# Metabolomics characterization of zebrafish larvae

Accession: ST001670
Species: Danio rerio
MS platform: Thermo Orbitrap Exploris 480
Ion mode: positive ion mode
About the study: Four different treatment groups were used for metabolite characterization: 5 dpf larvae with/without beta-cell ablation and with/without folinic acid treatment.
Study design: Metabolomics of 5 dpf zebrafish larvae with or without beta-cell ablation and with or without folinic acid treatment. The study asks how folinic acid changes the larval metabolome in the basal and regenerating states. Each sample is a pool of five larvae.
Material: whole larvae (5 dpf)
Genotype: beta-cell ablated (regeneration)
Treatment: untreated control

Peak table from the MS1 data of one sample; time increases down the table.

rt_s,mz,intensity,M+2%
160,188.165,1.9e5,-
160,193.159,1.9e5,-
160,295.212,1.5e5,-
160,82.048,1.2e5,-
160,609.271,1.2e5,-
160,330.137,9.3e4,-
160,312.238,8.3e4,-
160,750.537,7.8e4,-
160,456.344,1.1e5,-
160,842.664,8.6e4,-
160,133.076,8.3e4,-
161,82.053,4.3e5,-
161,352.091,2.3e5,-
161,92.950,2.1e5,-
161,144.138,1.5e5,-
161,156.077,1.4e5,-
161,223.118,1.3e5,-
161,300.116,1.2e5,-
161,302.132,1.2e5,-
162,198.185,4.0e5,-
162,364.342,4.0e5,-
162,766.562,3.5e5,-
162,284.170,3.3e5,-
162,211.169,2.8e5,-
162,191.081,2.5e5,-
162,852.560,2.3e5,-
162,356.265,2.1e5,-
162,450.270,2.1e5,-
162,172.090,2.0e5,-
162,601.519,1.8e5,-
162,452.395,1.7e5,-
162,240.144,1.7e5,-
162,279.170,1.7e5,-
162,764.608,1.6e5,-
162,100.287,1.6e5,-
162,208.170,1.4e5,-
162,578.523,1.4e5,-
162,400.290,1.3e5,-
162,292.158,1.1e5,-
162,415.233,1.1e5,-
162,328.197,1.1e5,-
162,682.541,1.0e5,-
162,391.342,1.0e5,-
162,245.175,1.0e5,-
162,298.186,9.8e4,-
162,195.123,9.6e4,-
162,169.076,9.6e4,-
162,800.616,9.4e4,-
162,339.238,8.7e4,-
162,587.387,8.5e4,-
162,864.642,7.9e4,-
162,266.033,5.2e5,-
162,806.694,3.8e5,-
162,878.575,3.0e5,-
162,613.640,2.2e5,-
162,347.316,2.2e5,-
162,575.504,1.8e5,-
162,862.559,1.7e5,-
162,538.244,1.6e5,-
162,180.174,1.5e5,-
162,266.173,1.3e5,-
162,163.148,1.1e5,-
162,861.548,1.1e5,-
162,808.548,9.9e4,-
162,222.053,9.3e4,-
162,584.473,8.8e4,-
162,386.200,8.6e4,-
162,227.164,7.9e4,-
163,386.117,6.6e5,-
163,344.073,1.6e5,-
163,327.232,1.4e5,-
163,338.163,1.2e5,-
164,814.632,7.3e5,-
164,144.982,6.4e5,-
164,816.647,5.8e5,-
164,272.132,5.3e5,-
164,329.189,4.8e5,-
164,319.140,4.4e5,-
164,87.625,3.0e5,-
164,92.950,2.6e5,-
164,526.244,2.4e5,-
164,408.369,2.2e5,-
164,862.632,2.1e5,-
164,209.154,2.1e5,-
164,388.227,1.8e5,-
164,496.421,1.8e5,-
164,540.199,1.7e5,-
164,314.179,1.6e5,-
164,767.564,1.6e5,-
164,538.301,1.5e5,-
164,210.185,1.4e5,-
164,87.736,1.3e5,-
164,416.253,1.2e5,-
164,372.223,1.1e5,-
164,376.233,9.9e4,-
164,221.092,9.6e4,-
164,890.574,9.4e4,-
164,381.118,8.6e4,-
164,117.102,7.9e4,-
164,301.212,2.6e5,-
164,442.328,2.3e5,-
164,577.519,2.2e5,-
164,478.310,1.5e5,-
164,411.125,1.3e5,-
164,285.199,1.3e5,-
164,436.254,1.2e5,-
164,792.578,1.2e5,44
164,237.170,1.2e5,-
164,540.447,1.1e5,-
164,634.753,1.0e5,-
164,216.044,9.8e4,-
164,444.316,9.3e4,-
164,353.187,8.8e4,-
164,834.717,7.8e4,-
165,503.207,2.7e5,-
165,394.099,1.5e5,-
165,609.401,1.5e5,-
165,186.112,1.4e5,-
165,327.174,1.1e5,-
165,824.540,1.0e5,-
165,229.191,8.1e4,-
165,384.184,8.0e4,-
166,193.143,6.5e5,-
166,188.082,3.6e5,-
166,297.036,3.3e5,-
166,210.170,2.2e5,-
166,796.512,1.6e5,-
166,256.191,1.4e5,-
166,631.414,1.4e5,-
166,313.085,1.3e5,-
166,93.062,1.3e5,-
166,218.139,1.1e5,-
166,201.112,1.0e5,-
166,850.517,1.0e5,-
166,274.165,8.8e4,-
166,448.244,8.4e4,-
166,239.128,8.0e4,-
166,259.154,6.6e5,-
166,146.980,3.4e5,-
166,277.165,2.9e5,-
166,294.191,2.9e5,-
166,750.471,2.8e5,-
166,215.128,2.7e5,-
166,675.440,2.5e5,-
166,174.149,2.4e5,-
166,653.427,2.1e5,-
166,307.071,2.1e5,-
166,294.155,2.1e5,-
166,280.049,1.4e5,-
166,338.217,1.3e5,-
166,664.103,1.0e5,-
166,678.443,9.0e4,-
167,230.175,6.0e5,-
167,862.519,5.7e5,21
167,416.156,2.2e5,-
167,342.249,1.9e5,-
167,472.281,1.8e5,-
167,722.439,1.5e5,-
167,281.196,1.4e5,-
167,596.127,1.3e5,-
167,313.075,1.2e5,-
167,219.113,1.2e5,-
167,325.222,8.7e4,-
167,532.312,7.6e4,-
168,651.535,5.9e5,18
168,159.113,4.2e5,-
168,302.171,3.3e5,-
168,285.221,2.7e5,-
168,556.254,2.5e5,-
168,348.127,2.5e5,-
168,260.149,1.9e5,-
168,366.137,1.6e5,-
168,305.153,1.5e5,-
168,225.112,1.5e5,-
168,693.455,1.3e5,-
168,448.191,1.3e5,-
168,724.455,1.3e5,-
168,386.275,1.2e5,-
168,429.296,1.2e5,-
168,176.071,8.8e4,-
168,320.190,8.6e4,-
168,564.155,8.5e4,-
168,190.090,8.3e4,-
168,428.312,5.0e5,-
168,309.052,4.3e5,-
168,222.070,3.5e5,-
168,876.537,3.2e5,-
168,697.454,3.2e5,-
168,719.467,3.0e5,-
168,366.202,2.5e5,-
168,565.139,2.4e5,-
168,247.111,1.6e5,-
168,296.170,1.6e5,-
168,245.059,1.5e5,-
168,363.220,1.5e5,-
168,820.476,1.4e5,-
168,552.294,1.3e5,-
168,208.133,1.3e5,-
168,756.481,1.2e5,-
168,281.086,1.1e5,-
168,180.066,7.6e4,-
169,536.253,5.6e5,-
169,380.182,4.6e5,-
169,741.480,3.0e5,-
169,447.182,1.2e5,-
169,372.168,7.7e4,-
169,430.301,7.6e4,-
170,763.493,2.8e5,-
170,752.486,1.7e5,-
170,248.095,1.1e5,-
170,272.259,1.1e5,-
170,280.175,1.0e5,-
170,674.439,7.9e4,-
170,198.149,6.1e5,-
170,887.565,5.3e5,-
170,257.092,5.1e5,-
170,313.148,4.8e5,-
170,762.529,4.6e5,-
170,200.164,4.5e5,-
170,216.159,4.3e5,-
170,315.173,4.0e5,-
170,333.173,3.9e5,-
170,547.194,3.8e5,-
170,298.101,3.6e5,-
170,286.102,3.6e5,-
170,361.331,2.9e5,-
170,268.089,2.7e5,-
170,245.138,2.4e5,-
170,422.384,2.3e5,-
170,785.506,2.3e5,-
170,459.146,2.1e5,-
170,209.138,2.0e5,-
170,205.159,2.0e5,-
170,476.149,1.9e5,-
170,841.716,1.7e5,-
170,71.031,1.7e5,-
170,801.685,1.6e5,-
170,288.218,1.6e5,-
170,316.112,1.6e5,-
170,478.164,1.5e5,-
170,172.097,1.4e5,-
170,354.058,1.3e5,-
170,716.450,1.2e5,-
170,863.564,1.2e5,-
170,812.541,1.2e5,-
170,466.410,1.2e5,-
170,634.415,1.1e5,-
170,432.223,1.1e5,-
170,829.531,1.1e5,-
170,398.275,1.1e5,-
170,430.244,1.0e5,-
170,702.471,1.0e5,-
170,660.424,1.0e5,-
170,405.358,9.4e4,-
170,304.121,8.8e4,-
170,610.396,8.3e4,-
171,580.148,5.7e5,-
171,596.334,4.7e5,-
171,324.138,4.6e5,-
171,379.300,4.1e5,-
171,361.107,3.1e5,-
171,447.132,3.0e5,-
171,414.296,2.8e5,-
171,358.140,2.4e5,-
171,331.158,2.1e5,-
171,239.103,2.1e5,-
171,807.519,1.7e5,-
171,443.170,1.5e5,-
171,209.038,1.5e5,-
171,253.165,1.3e5,-
171,258.170,1.3e5,-
171,852.045,1.2e5,-
171,676.450,1.0e5,-
171,272.086,9.0e4,-
172,703.575,7.5e5,-
172,269.071,5.8e5,-
172,650.439,5.8e5,-
172,522.237,5.6e5,-
172,160.133,4.9e5,-
172,378.358,3.8e5,-
172,175.086,2.0e5,-
172,432.250,1.7e5,-
172,177.048,1.4e5,-
172,79.029,1.4e5,-
173,377.157,6.1e5,-
173,434.174,5.9e5,-
173,556.302,3.7e5,-
173,474.357,3.5e5,-
173,594.377,1.9e5,-
173,397.311,1.9e5,-
173,340.233,1.9e5,-
173,620.392,1.7e5,-
173,267.180,1.6e5,-
173,358.111,1.6e5,-
173,636.423,1.4e5,-
173,223.154,1.4e5,-
173,431.156,1.3e5,-
173,558.318,1.1e5,-
173,416.255,1.1e5,-
173,323.207,1.0e5,-
173,304.158,1.0e5,-
173,614.426,9.4e4,-
173,376.223,9.1e4,-
173,402.270,8.4e4,-
173,372.259,8.0e4,-
173,415.353,7.5e5,-
173,439.353,7.2e5,-
173,398.327,7.0e5,-
173,461.337,6.8e5,-
173,580.361,5.7e5,-
173,335.189,5.5e5,-
173,433.306,5.2e5,-
173,839.560,5.0e5,-
173,278.088,4.8e5,-
173,308.070,4.7e5,-
173,372.311,4.6e5,-
173,508.221,4.5e5,-
173,370.295,4.0e5,-
173,184.073,3.6e5,-
173,621.303,3.6e5,-
173,546.355,2.9e5,-
173,508.341,2.7e5,-
173,243.059,2.7e5,-
173,533.325,2.7e5,-
173,448.343,2.7e5,-
173,385.274,2.7e5,-
173,371.327,2.6e5,-
173,179.078,2.4e5,-
173,606.376,2.4e5,-
173,214.180,2.4e5,-
173,492.309,2.3e5,-
173,528.272,2.3e5,-
173,240.232,2.1e5,-
173,666.434,2.1e5,-
173,454.292,2.1e5,-
173,142.087,2.1e5,-
173,386.326,1.9e5,-
173,422.327,1.9e5,-
173,601.334,1.8e5,-
173,310.131,1.8e5,-
173,396.311,1.8e5,-
173,763.531,1.7e5,-
173,413.337,1.7e5,-
173,548.306,1.7e5,-
173,283.206,1.7e5,-
173,622.407,1.7e5,-
173,395.295,1.6e5,-
173,504.281,1.6e5,-
173,627.293,1.5e5,-
173,622.371,1.5e5,-
173,524.335,1.5e5,-
173,483.379,1.5e5,-
173,645.304,1.5e5,-
173,480.309,1.4e5,-
173,680.386,1.2e5,-
173,438.298,1.2e5,-
173,176.074,1.0e5,-
173,721.587,1.0e5,-
173,100.076,9.6e4,-
173,650.404,7.9e4,-
174,489.096,7.6e5,-
174,526.315,7.3e5,-
174,359.258,7.3e5,-
174,482.324,6.0e5,-
174,636.315,5.9e5,-
174,516.309,5.3e5,-
174,256.090,5.1e5,-
174,445.106,4.8e5,-
174,358.295,4.6e5,-
174,268.118,4.4e5,-
174,360.363,4.0e5,-
174,630.422,3.9e5,-
174,603.293,3.6e5,-
174,494.206,3.3e5,-
174,356.280,3.1e5,-
174,556.339,3.1e5,-
174,392.280,3.0e5,-
174,596.355,2.9e5,-
174,273.181,2.8e5,-
174,584.334,2.7e5,-
174,583.323,2.4e5,-
174,628.406,2.3e5,-
174,363.268,2.2e5,-
174,366.264,2.2e5,-
174,506.324,2.2e5,-
174,502.292,2.1e5,-
174,196.097,2.1e5,-
174,636.389,2.0e5,-
174,457.363,2.0e5,-
174,480.278,2.0e5,-
174,562.286,1.9e5,-
174,462.323,1.9e5,-
174,478.293,1.9e5,-
174,165.091,1.9e5,-
174,524.299,1.9e5,-
174,477.248,1.9e5,-
174,419.151,1.9e5,-
174,350.171,1.9e5,-
174,320.106,1.8e5,-
174,344.280,1.7e5,-
